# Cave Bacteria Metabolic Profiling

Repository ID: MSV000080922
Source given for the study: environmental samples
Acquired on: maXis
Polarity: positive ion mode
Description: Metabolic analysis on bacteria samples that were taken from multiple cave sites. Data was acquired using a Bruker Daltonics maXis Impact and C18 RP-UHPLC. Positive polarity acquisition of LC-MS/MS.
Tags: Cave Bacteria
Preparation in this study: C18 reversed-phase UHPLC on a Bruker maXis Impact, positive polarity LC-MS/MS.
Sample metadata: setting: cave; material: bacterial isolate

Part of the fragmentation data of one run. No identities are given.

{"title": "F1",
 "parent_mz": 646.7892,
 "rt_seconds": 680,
 "mz_array": [99.081,117.091,186.126,331.207,352.227,389.247,438.789,447.291,496.340,505.338,516.343,563.371,621.416,622.416],
 "intensity_array": [32,56,70,38,31,100,38,34,54,58,33,33,89,39]}

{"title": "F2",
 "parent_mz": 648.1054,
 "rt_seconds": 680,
 "mz_array": [255.155,331.203,380.248,389.250,438.282,447.292,467.310,467.810,505.331,563.375,621.418,622.422,645.485,648.106],
 "intensity_array": [7,7,6,8,11,10,6,9,12,9,8,6,8,100]}

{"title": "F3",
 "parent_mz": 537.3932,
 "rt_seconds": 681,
 "mz_array": [132.992,148.991,175.018,180.996,211.102,217.123,233.883,255.060,318.783,327.224,369.210,520.695,535.321,537.394],
 "intensity_array": [4,4,9,4,5,4,4,4,4,5,6,4,24,100]}

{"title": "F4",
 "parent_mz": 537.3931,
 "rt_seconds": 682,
 "mz_array": [90.976,111.040,123.099,175.011,256.264,258.966,327.228,336.810,348.117,381.456,381.797,407.128,535.324,537.395],
 "intensity_array": [4,5,4,6,5,4,7,4,4,4,5,5,38,100]}

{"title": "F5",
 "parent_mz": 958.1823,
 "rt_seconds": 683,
 "mz_array": [117.090,157.122,175.132,186.122,206.138,233.177,244.167,273.192,389.253,505.337,621.417,679.463,737.499,795.536],
 "intensity_array": [65,70,52,100,44,78,48,51,73,64,73,46,67,46]}

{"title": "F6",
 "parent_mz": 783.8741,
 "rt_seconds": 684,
 "mz_array": [97.063,215.154,302.210,313.197,409.766,438.286,447.281,466.828,467.308,467.808,525.851,621.410,738.516,783.871],
 "intensity_array": [18,16,16,18,16,17,15,15,20,23,15,16,16,100]}

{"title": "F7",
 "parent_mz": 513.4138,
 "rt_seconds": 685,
 "mz_array": [88.074,172.976,181.058,215.165,233.130,256.262,259.174,283.258,299.186,313.005,341.154,349.190,471.841,513.413],
 "intensity_array": [10,9,9,9,9,33,10,23,10,9,10,10,9,100]}

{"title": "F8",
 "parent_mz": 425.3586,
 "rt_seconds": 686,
 "mz_array": [152.995,158.994,174.988,177.004,181.048,184.988,185.010,187.008,189.008,191.000,197.012,199.027,213.040,425.358],
 "intensity_array": [19,30,17,15,19,19,19,16,26,20,17,21,24,100]}

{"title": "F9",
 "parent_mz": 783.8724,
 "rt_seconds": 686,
 "mz_array": [117.092,380.245,409.258,438.288,448.297,467.307,525.346,525.842,554.376,583.389,583.886,679.463,738.507,783.869],
 "intensity_array": [17,33,21,30,15,24,14,14,21,23,15,18,20,100]}

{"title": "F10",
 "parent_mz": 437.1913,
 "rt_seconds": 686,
 "mz_array": [123.122,131.169,133.034,135.091,145.062,158.992,174.991,199.028,303.116,315.153,331.167,358.112,435.327,437.192],
 "intensity_array": [21,18,15,15,18,19,15,23,18,21,17,19,18,100]}

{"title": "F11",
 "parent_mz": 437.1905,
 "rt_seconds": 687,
 "mz_array": [95.088,173.011,217.023,226.964,273.169,279.128,297.150,311.156,314.184,333.174,368.209,373.186,435.312,437.192],
 "intensity_array": [14,17,11,10,13,11,12,17,11,11,12,11,11,100]}

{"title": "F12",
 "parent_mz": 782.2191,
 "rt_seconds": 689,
 "mz_array": [117.091,157.106,157.124,186.127,389.250,409.267,409.770,467.309,467.811,496.330,496.824,554.865,563.378,641.924],
 "intensity_array": [50,47,48,47,45,72,65,100,52,54,59,47,45,45]}

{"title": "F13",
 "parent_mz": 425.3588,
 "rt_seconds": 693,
 "mz_array": [116.970,158.994,160.990,167.036,169.036,170.996,173.006,174.989,176.988,184.985,186.999,189.007,341.204,425.358],
 "intensity_array": [17,25,22,22,18,20,19,46,23,19,21,19,17,100]}

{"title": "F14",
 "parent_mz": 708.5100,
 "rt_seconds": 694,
 "mz_array": [439.200,495.265,496.268,497.271,551.326,551.444,552.331,553.337,607.390,608.394,609.396,663.454,664.456,665.454],
 "intensity_array": [17,76,23,5,100,5,35,5,99,46,7,71,36,11]}

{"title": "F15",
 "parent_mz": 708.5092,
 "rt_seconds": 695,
 "mz_array": [439.205,440.207,495.263,496.269,551.327,552.330,553.336,607.388,608.390,609.392,663.451,664.454,665.451,706.462],
 "intensity_array": [20,7,70,24,100,40,15,76,34,17,66,30,13,6]}

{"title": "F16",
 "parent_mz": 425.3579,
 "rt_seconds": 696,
 "mz_array": [116.970,131.000,155.016,169.031,170.995,172.990,173.008,184.989,185.011,187.008,189.003,203.021,341.198,425.359],
 "intensity_array": [23,37,24,22,22,20,26,21,35,22,29,22,18,100]}

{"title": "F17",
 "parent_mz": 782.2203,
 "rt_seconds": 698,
 "mz_array": [175.134,244.167,313.201,380.749,389.255,409.264,438.288,447.282,467.314,524.361,554.373,583.404,612.902,621.424],
 "intensity_array": [55,64,54,53,54,46,57,45,100,44,46,60,70,51]}

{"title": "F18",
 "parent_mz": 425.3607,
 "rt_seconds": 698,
 "mz_array": [101.072,145.018,156.978,158.999,169.001,169.032,170.995,173.007,174.989,199.026,201.014,203.023,341.193,425.359],
 "intensity_array": [24,24,27,28,24,38,51,26,40,29,28,24,27,100]}

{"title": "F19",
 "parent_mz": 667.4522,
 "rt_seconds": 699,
 "mz_array": [117.093,155.078,175.130,215.143,342.220,380.245,380.749,389.249,438.286,447.296,496.325,554.858,583.384,667.449],
 "intensity_array": [13,10,9,10,10,10,9,11,10,9,10,10,11,100]}

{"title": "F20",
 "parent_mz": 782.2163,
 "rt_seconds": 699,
 "mz_array": [115.074,117.091,313.196,380.238,389.248,438.288,447.295,467.310,496.330,496.832,505.329,525.351,525.851,554.859],
 "intensity_array": [37,65,37,46,43,69,50,100,50,44,46,52,41,39]}

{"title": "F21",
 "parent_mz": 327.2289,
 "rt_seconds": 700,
 "mz_array": [115.963,203.863,210.885,215.891,217.884,230.886,233.901,234.901,235.893,238.879,243.882,261.888,325.211,327.229],
 "intensity_array": [10,10,13,31,9,9,15,13,14,9,13,8,16,100]}

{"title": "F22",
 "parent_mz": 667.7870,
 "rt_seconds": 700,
 "mz_array": [117.091,313.196,339.186,380.745,389.247,438.289,447.293,467.314,496.327,554.874,563.370,564.364,612.908,667.786],
 "intensity_array": [8,6,6,7,9,6,13,8,8,6,8,6,7,100]}

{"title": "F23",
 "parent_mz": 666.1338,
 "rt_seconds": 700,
 "mz_array": [175.132,186.125,197.112,215.140,313.196,329.243,380.748,438.278,447.291,496.835,505.339,525.357,563.377,621.412],
 "intensity_array": [65,36,38,37,48,49,35,39,100,37,38,46,40,71]}

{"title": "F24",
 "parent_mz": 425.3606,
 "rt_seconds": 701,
 "mz_array": [145.014,155.033,158.994,167.036,170.996,173.012,174.992,176.985,183.049,185.007,189.002,199.002,359.201,425.359],
 "intensity_array": [21,15,21,23,36,16,37,15,14,20,19,15,20,100]}

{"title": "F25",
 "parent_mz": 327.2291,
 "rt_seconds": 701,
 "mz_array": [115.962,192.876,194.868,215.891,216.890,217.883,220.870,230.866,233.899,235.896,243.886,251.911,325.212,327.228],
 "intensity_array": [15,11,14,23,16,18,15,15,35,16,25,16,15,100]}

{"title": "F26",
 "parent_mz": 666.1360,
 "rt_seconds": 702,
 "mz_array": [117.091,157.106,175.133,331.213,389.253,429.161,438.288,447.292,467.817,505.334,506.333,563.372,621.419,622.411],
 "intensity_array": [52,60,86,71,83,47,58,100,60,94,46,96,65,50]}

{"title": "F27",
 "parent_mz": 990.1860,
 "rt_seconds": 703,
 "mz_array": [158.128,175.135,186.118,244.156,313.199,390.249,447.292,622.439,737.493,795.545,796.543,853.582,854.596,990.188],
 "intensity_array": [9,9,9,11,11,14,9,12,13,13,10,19,9,100]}

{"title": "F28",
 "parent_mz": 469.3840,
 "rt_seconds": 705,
 "mz_array": [147.898,153.022,157.018,167.013,179.023,185.030,199.085,209.087,217.029,227.057,259.173,281.095,385.879,469.384],
 "intensity_array": [9,8,8,10,8,8,8,9,8,10,8,8,9,100]}

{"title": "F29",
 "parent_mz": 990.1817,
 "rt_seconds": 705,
 "mz_array": [117.092,157.119,175.133,281.707,331.201,447.290,505.331,563.373,622.428,737.507,853.576,854.591,911.619,990.181],
 "intensity_array": [9,6,6,6,7,6,11,8,6,7,6,11,13,100]}

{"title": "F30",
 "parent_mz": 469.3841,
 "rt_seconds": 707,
 "mz_array": [153.013,155.026,157.020,167.039,170.995,173.028,180.996,189.008,199.025,254.050,336.197,341.175,467.539,469.383],
 "intensity_array": [10,10,8,8,11,8,8,8,11,9,10,8,10,100]}

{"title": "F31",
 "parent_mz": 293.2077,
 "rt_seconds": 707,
 "mz_array": [76.938,115.964,116.967,117.960,118.967,119.953,133.975,151.116,158.992,199.873,211.947,212.980,224.123,229.956],
 "intensity_array": [11,100,25,85,12,23,34,10,11,10,26,11,10,31]}

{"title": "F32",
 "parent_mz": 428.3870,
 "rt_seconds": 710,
 "mz_array": [116.107,117.957,132.996,161.993,167.113,171.034,184.982,213.043,226.043,289.152,337.165,366.808,426.365,428.385],
 "intensity_array": [12,12,12,14,13,12,11,14,13,13,11,12,25,100]}

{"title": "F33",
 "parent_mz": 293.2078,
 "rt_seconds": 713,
 "mz_array": [115.964,117.071,117.960,119.958,126.974,129.072,133.973,137.057,147.119,207.175,211.947,229.957,264.103,291.211],
 "intensity_array": [81,16,100,28,11,11,12,15,12,11,23,26,10,10]}

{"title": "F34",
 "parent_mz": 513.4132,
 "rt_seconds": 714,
 "mz_array": [88.079,121.083,186.023,189.004,200.009,256.263,283.261,284.263,329.236,343.234,347.142,381.802,469.377,513.409],
 "intensity_array": [10,9,10,9,10,22,17,9,9,10,9,10,14,100]}

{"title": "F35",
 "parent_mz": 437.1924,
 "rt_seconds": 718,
 "mz_array": [86.093,91.983,122.100,156.983,174.985,184.033,198.996,201.011,214.049,214.241,310.149,327.224,381.398,437.191],
 "intensity_array": [12,10,9,8,9,9,9,11,9,9,9,10,9,100]}

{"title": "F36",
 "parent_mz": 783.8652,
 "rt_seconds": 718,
 "mz_array": [157.102,313.206,371.245,381.255,438.275,439.797,447.286,467.811,495.330,496.842,525.354,679.451,779.253,783.866],
 "intensity_array": [32,43,29,38,45,34,48,32,33,52,29,29,29,100]}

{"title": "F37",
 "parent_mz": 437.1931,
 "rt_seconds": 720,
 "mz_array": [126.967,153.031,157.983,169.002,171.000,174.018,192.000,202.055,229.079,273.922,301.142,311.951,388.314,437.192],
 "intensity_array": [13,12,12,22,19,12,20,13,13,12,12,13,12,100]}

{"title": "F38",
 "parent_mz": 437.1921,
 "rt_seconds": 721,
 "mz_array": [116.987,134.996,140.070,141.990,158.972,174.989,186.976,189.007,199.034,227.052,267.107,313.178,321.145,437.194],
 "intensity_array": [14,16,12,11,12,16,12,12,11,21,16,12,20,100]}

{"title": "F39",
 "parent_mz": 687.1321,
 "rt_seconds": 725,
 "mz_array": [351.728,380.244,389.249,438.296,447.292,467.304,467.803,505.323,506.350,554.368,563.384,564.378,685.438,687.133],
 "intensity_array": [8,8,15,8,8,12,9,9,8,8,10,8,33,100]}

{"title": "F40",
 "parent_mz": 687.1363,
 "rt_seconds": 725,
 "mz_array": [99.079,331.205,351.724,380.241,389.249,409.263,438.286,447.286,467.313,496.824,564.386,679.457,685.434,687.133],
 "intensity_array": [9,11,9,11,10,11,20,13,11,9,9,14,30,100]}

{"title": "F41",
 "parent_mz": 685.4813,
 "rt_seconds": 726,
 "mz_array": [175.137,244.160,331.210,351.248,389.248,409.269,438.292,447.287,496.828,525.847,563.382,621.422,679.452,682.560],
 "intensity_array": [72,70,68,60,100,77,93,65,68,76,69,67,98,60]}

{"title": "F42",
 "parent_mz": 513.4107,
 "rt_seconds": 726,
 "mz_array": [109.003,184.050,189.001,211.093,217.888,235.772,239.055,254.983,256.258,300.125,345.236,400.184,427.080,513.411],
 "intensity_array": [15,10,11,12,14,10,11,11,24,10,11,12,14,100]}

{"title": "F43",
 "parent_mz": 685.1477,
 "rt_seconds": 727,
 "mz_array": [157.109,313.197,342.221,371.236,389.244,409.272,448.298,467.311,467.816,496.336,505.328,603.419,621.413,679.459],
 "intensity_array": [84,80,64,66,64,65,65,89,64,80,91,87,63,100]}

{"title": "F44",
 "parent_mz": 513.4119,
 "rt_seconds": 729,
 "mz_array": [119.088,135.119,245.132,246.039,256.262,270.989,283.094,297.018,309.191,315.179,347.219,351.280,383.237,513.411],
 "intensity_array": [9,12,9,10,14,10,10,11,9,9,10,10,9,100]}

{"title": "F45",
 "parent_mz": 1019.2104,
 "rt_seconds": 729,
 "mz_array": [117.091,174.008,206.148,215.149,273.191,303.219,398.079,447.294,621.413,686.788,788.922,853.598,1017.702,1019.202],
 "intensity_array": [37,18,21,17,25,22,19,21,34,24,19,23,18,100]}

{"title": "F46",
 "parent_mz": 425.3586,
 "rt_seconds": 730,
 "mz_array": [116.970,118.967,124.988,143.001,155.000,170.994,174.989,184.987,185.013,190.999,199.035,217.035,377.213,425.359],
 "intensity_array": [31,23,19,33,21,33,17,32,26,21,23,22,19,100]}

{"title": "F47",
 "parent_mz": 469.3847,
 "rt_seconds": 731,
 "mz_array": [140.068,155.036,167.034,171.030,172.987,179.010,191.004,195.078,233.085,241.057,255.096,335.159,339.192,469.383],
 "intensity_array": [9,10,11,10,11,10,11,9,12,10,11,9,10,100]}

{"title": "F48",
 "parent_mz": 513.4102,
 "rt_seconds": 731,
 "mz_array": [134.086,181.122,229.936,256.262,283.265,311.158,311.309,325.169,327.230,336.812,343.225,345.190,465.284,513.409],
 "intensity_array": [8,8,8,13,11,8,8,9,8,9,11,8,9,100]}

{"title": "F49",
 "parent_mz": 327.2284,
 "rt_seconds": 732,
 "mz_array": [115.964,192.873,210.885,215.891,217.894,220.870,228.896,230.868,232.863,233.898,243.885,269.192,325.214,327.228],
 "intensity_array": [17,26,13,21,16,13,11,16,10,10,11,10,32,100]}

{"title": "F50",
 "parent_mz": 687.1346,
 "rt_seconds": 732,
 "mz_array": [186.123,380.241,389.249,409.266,438.288,447.289,467.311,496.849,505.330,554.372,621.417,679.463,685.436,687.135],
 "intensity_array": [7,6,10,6,6,12,6,5,7,6,6,11,11,100]}

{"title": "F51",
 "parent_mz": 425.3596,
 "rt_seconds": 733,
 "mz_array": [98.975,116.973,118.969,145.011,146.897,158.994,159.029,160.990,176.978,185.011,189.005,189.022,195.065,425.357],
 "intensity_array": [12,12,13,11,11,14,13,12,20,26,15,20,15,100]}

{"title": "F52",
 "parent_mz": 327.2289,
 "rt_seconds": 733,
 "mz_array": [115.962,194.872,202.863,210.882,215.889,217.882,220.870,233.901,238.879,240.876,243.886,263.897,325.216,327.228],
 "intensity_array": [20,14,14,29,45,21,21,21,20,23,22,15,22,100]}

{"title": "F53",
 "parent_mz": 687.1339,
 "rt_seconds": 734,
 "mz_array": [175.131,380.248,389.248,400.254,409.263,438.291,447.290,467.303,496.331,525.853,563.376,621.418,685.431,687.135],
 "intensity_array": [7,7,14,6,9,11,14,13,8,8,6,8,16,100]}

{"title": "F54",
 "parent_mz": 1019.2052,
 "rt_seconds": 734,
 "mz_array": [87.042,129.092,157.103,157.126,175.132,389.268,506.337,563.366,621.413,738.528,795.532,911.610,912.649,1019.207],
 "intensity_array": [8,8,12,12,7,9,9,8,10,7,9,9,10,100]}

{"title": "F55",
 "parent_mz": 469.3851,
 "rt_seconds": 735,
 "mz_array": [116.985,137.002,139.006,144.993,156.985,159.044,169.029,184.985,245.142,267.057,281.104,394.147,467.528,469.385],
 "intensity_array": [10,10,10,10,18,10,11,16,12,10,11,10,15,100]}

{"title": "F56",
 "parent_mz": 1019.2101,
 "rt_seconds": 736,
 "mz_array": [81.074,87.047,117.095,157.098,186.121,244.154,389.247,447.293,505.334,563.385,621.412,622.425,679.454,1019.200],
 "intensity_array": [11,14,10,9,10,12,16,20,12,17,13,14,12,100]}

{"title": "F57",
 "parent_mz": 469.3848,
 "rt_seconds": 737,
 "mz_array": [99.083,142.999,185.008,201.028,201.126,225.043,235.201,247.063,269.076,295.156,301.215,337.178,467.548,469.387],
 "intensity_array": [8,7,12,10,7,10,7,7,12,8,13,9,10,100]}

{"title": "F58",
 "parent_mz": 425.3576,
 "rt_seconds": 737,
 "mz_array": [142.997,153.024,158.996,164.983,171.000,172.990,181.055,185.011,186.980,189.002,199.001,207.068,231.053,425.359],
 "intensity_array": [19,16,20,19,16,18,24,23,17,24,28,16,18,100]}

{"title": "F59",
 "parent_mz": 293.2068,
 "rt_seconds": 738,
 "mz_array": [107.071,115.964,116.972,117.959,119.954,133.975,135.970,144.087,147.121,176.981,211.944,229.957,247.976,277.185],
 "intensity_array": [10,71,17,100,14,15,17,10,10,11,13,20,10,10]}

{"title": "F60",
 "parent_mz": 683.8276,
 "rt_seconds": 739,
 "mz_array": [117.090,380.246,380.743,389.251,409.263,438.286,438.792,447.291,467.309,496.328,505.337,563.376,621.417,679.463],
 "intensity_array": [64,64,46,64,80,46,54,100,47,62,57,66,47,49]}

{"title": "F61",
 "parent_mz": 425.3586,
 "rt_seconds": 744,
 "mz_array": [167.008,167.036,170.995,173.010,174.987,175.010,181.053,185.011,187.000,189.006,201.033,209.078,341.189,425.359],
 "intensity_array": [16,15,17,19,20,16,16,16,17,16,15,14,21,100]}

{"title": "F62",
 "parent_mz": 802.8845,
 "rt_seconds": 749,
 "mz_array": [197.118,371.242,380.238,438.295,438.801,467.808,496.327,525.359,525.858,554.369,612.943,613.411,796.548,799.475],
 "intensity_array": [80,78,78,88,58,70,100,60,66,74,62,56,69,69]}

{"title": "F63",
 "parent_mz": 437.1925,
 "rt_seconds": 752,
 "mz_array": [116.073,126.971,132.107,157.018,171.000,185.012,187.082,262.120,313.157,327.219,354.993,396.178,435.219,437.190],
 "intensity_array": [11,11,11,11,10,10,10,11,10,10,10,10,13,100]}

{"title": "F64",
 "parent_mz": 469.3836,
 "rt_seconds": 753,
 "mz_array": [121.103,124.988,155.032,157.008,167.088,170.999,174.982,183.030,190.123,256.980,265.079,339.179,466.527,469.385],
 "intensity_array": [8,8,8,8,8,8,8,12,8,7,8,10,11,100]}

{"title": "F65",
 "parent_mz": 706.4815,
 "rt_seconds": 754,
 "mz_array": [186.119,279.148,313.188,322.208,327.231,371.242,389.248,400.251,409.765,438.288,495.260,505.334,583.391,706.482],
 "intensity_array": [13,13,13,20,15,14,17,14,26,17,21,14,14,100]}

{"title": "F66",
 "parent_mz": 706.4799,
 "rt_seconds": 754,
 "mz_array": [186.127,328.226,380.744,389.248,409.263,430.286,447.292,505.329,506.344,525.342,563.382,607.384,621.410,706.481],
 "intensity_array": [20,15,16,18,12,12,24,13,14,15,12,25,25,100]}

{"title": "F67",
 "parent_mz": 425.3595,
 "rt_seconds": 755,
 "mz_array": [98.974,116.969,116.987,132.001,153.021,172.994,174.989,181.947,184.979,185.011,187.025,199.022,213.014,425.358],
 "intensity_array": [11,12,10,13,11,21,30,14,13,16,17,14,13,100]}

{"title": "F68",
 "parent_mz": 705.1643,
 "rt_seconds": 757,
 "mz_array": [247.210,380.245,389.251,409.269,438.289,447.299,467.314,467.813,496.323,497.324,505.326,525.355,554.868,679.459],
 "intensity_array": [72,50,55,100,93,71,66,58,48,51,73,75,50,84]}

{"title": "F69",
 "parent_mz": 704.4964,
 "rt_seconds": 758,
 "mz_array": [157.102,175.133,273.182,321.208,389.249,438.794,447.296,467.306,467.808,505.329,525.342,554.374,583.392,641.420],
 "intensity_array": [66,77,70,54,100,55,65,75,71,68,58,52,57,79]}

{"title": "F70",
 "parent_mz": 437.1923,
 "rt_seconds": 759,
 "mz_array": [99.083,145.017,149.025,161.993,185.011,189.029,199.023,271.128,303.122,349.186,351.191,377.310,435.331,437.190],
 "intensity_array": [12,11,11,11,11,11,14,12,21,11,11,11,12,100]}

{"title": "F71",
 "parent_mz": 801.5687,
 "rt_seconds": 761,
 "mz_array": [166.131,175.133,186.124,438.291,447.296,467.305,496.335,496.837,516.349,563.376,612.407,621.413,679.439,799.480],
 "intensity_array": [49,46,46,50,51,63,60,50,47,44,39,41,68,100]}

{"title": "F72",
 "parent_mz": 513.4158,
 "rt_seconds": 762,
 "mz_array": [139.104,189.010,218.082,256.267,269.192,283.261,329.229,330.261,343.222,408.795,414.813,425.152,511.155,513.411],
 "intensity_array": [9,10,11,13,9,13,10,9,11,11,9,10,11,100]}

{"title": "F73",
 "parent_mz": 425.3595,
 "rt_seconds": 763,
 "mz_array": [101.072,116.969,118.967,147.012,177.010,181.050,184.986,185.010,187.004,189.007,209.084,225.037,306.269,425.358],
 "intensity_array": [16,24,17,29,26,21,17,29,17,17,24,19,17,100]}

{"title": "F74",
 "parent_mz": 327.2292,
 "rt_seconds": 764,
 "mz_array": [115.965,192.877,212.881,215.888,217.885,220.870,223.897,228.894,230.865,232.858,233.898,243.886,262.898,327.229],
 "intensity_array": [9,9,10,15,10,15,8,13,12,8,20,12,9,100]}

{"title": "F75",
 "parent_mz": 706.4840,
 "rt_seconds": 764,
 "mz_array": [87.049,186.123,380.243,380.743,409.264,438.286,438.796,447.291,467.308,496.334,505.335,525.353,554.877,706.482],
 "intensity_array": [6,6,13,10,6,8,8,10,8,6,7,9,7,100]}

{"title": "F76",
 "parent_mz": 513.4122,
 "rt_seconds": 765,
 "mz_array": [154.100,223.115,231.074,283.260,311.153,323.126,327.222,328.238,343.226,359.261,363.785,510.329,510.450,513.411],
 "intensity_array": [10,10,13,23,12,10,10,11,16,10,10,11,10,100]}

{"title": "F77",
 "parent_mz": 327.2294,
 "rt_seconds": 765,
 "mz_array": [192.877,210.886,212.882,215.890,216.891,220.868,222.858,232.859,233.900,243.882,245.885,263.883,325.213,327.227],
 "intensity_array": [15,11,10,11,10,13,9,10,19,12,10,9,16,100]}

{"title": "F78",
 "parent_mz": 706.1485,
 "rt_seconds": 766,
 "mz_array": [186.122,371.244,380.241,380.746,409.268,409.766,447.291,467.316,496.822,554.864,563.374,621.421,679.459,706.150],
 "intensity_array": [7,5,9,5,5,5,8,6,5,6,7,6,8,100]}

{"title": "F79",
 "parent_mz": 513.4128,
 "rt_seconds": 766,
 "mz_array": [145.105,217.894,221.231,226.220,228.232,256.263,262.041,283.262,309.964,343.220,347.243,467.890,511.404,513.413],
 "intensity_array": [10,11,9,11,10,13,10,17,11,10,10,11,12,100]}

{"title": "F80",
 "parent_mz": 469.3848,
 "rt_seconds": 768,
 "mz_array": [109.103,140.067,168.044,174.996,184.050,187.013,189.007,204.995,217.038,263.099,329.243,404.238,466.541,469.385],
 "intensity_array": [11,11,12,11,12,11,19,11,11,11,12,12,14,100]}

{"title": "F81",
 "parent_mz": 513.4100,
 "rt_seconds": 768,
 "mz_array": [97.070,145.108,181.950,228.979,256.262,256.306,283.262,299.192,343.217,346.269,353.138,407.153,493.130,513.411],
 "intensity_array": [7,8,7,8,21,8,14,10,13,7,8,8,7,100]}

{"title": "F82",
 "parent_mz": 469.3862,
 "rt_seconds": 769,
 "mz_array": [140.071,158.972,167.047,168.042,186.010,191.015,243.015,255.914,314.156,315.184,331.181,355.185,466.536,469.386],
 "intensity_array": [8,8,8,10,8,17,9,8,8,16,8,8,11,100]}

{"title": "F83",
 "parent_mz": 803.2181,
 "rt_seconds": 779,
 "mz_array": [49.024,157.124,380.248,381.740,438.284,458.802,495.310,496.341,525.337,611.386,641.431,706.140,800.449,803.221],
 "intensity_array": [13,19,16,13,20,13,13,15,27,13,31,12,12,100]}

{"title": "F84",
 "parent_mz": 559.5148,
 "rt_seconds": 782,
 "mz_array": [119.056,138.055,163.109,233.074,233.145,245.129,327.224,343.210,388.148,389.193,557.442,557.511,557.712,559.517],
 "intensity_array": [12,9,9,13,10,10,17,9,10,10,30,13,13,100]}

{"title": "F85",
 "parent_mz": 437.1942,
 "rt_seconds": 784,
 "mz_array": [104.994,160.973,173.008,190.900,263.051,267.113,269.222,277.017,295.133,301.177,315.169,316.154,331.174,437.191],
 "intensity_array": [11,11,10,9,9,16,9,10,10,9,9,9,9,100]}

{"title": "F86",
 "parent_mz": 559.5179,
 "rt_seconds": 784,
 "mz_array": [156.956,322.251,329.251,351.042,373.235,374.239,414.915,467.216,515.258,555.878,557.351,557.440,557.712,559.514],
 "intensity_array": [12,11,18,11,14,14,11,10,12,12,22,88,11,100]}

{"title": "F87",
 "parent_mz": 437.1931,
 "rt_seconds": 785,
 "mz_array": [141.075,182.065,217.035,225.050,301.225,303.114,304.125,310.146,311.150,325.212,347.217,349.189,397.156,437.192],
 "intensity_array": [15,13,25,17,12,26,14,15,12,17,15,13,13,100]}

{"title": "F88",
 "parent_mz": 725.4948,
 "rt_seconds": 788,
 "mz_array": [244.175,313.206,373.239,389.247,408.747,410.730,438.293,447.292,467.319,679.462,685.438,686.436,706.838,725.497],
 "intensity_array": [22,27,39,18,18,17,26,25,25,32,52,27,20,100]}

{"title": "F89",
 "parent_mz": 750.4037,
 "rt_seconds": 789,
 "mz_array": [119.049,157.108,327.230,343.219,373.237,679.101,705.765,706.476,706.515,709.379,710.377,711.376,712.387,725.830],
 "intensity_array": [7,9,7,7,7,6,6,6,6,100,60,49,12,9]}

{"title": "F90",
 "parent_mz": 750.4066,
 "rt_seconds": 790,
 "mz_array": [243.077,303.170,316.051,344.230,373.235,410.191,706.153,709.381,709.468,710.383,711.383,712.379,713.381,726.160],
 "intensity_array": [4,4,4,4,7,4,4,100,7,37,43,14,4,4]}

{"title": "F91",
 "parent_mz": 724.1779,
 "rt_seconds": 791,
 "mz_array": [117.089,175.132,331.216,351.221,389.248,409.782,438.290,438.797,447.298,467.312,496.815,679.460,685.429,686.448],
 "intensity_array": [55,59,50,57,69,66,54,56,52,100,56,50,79,58]}
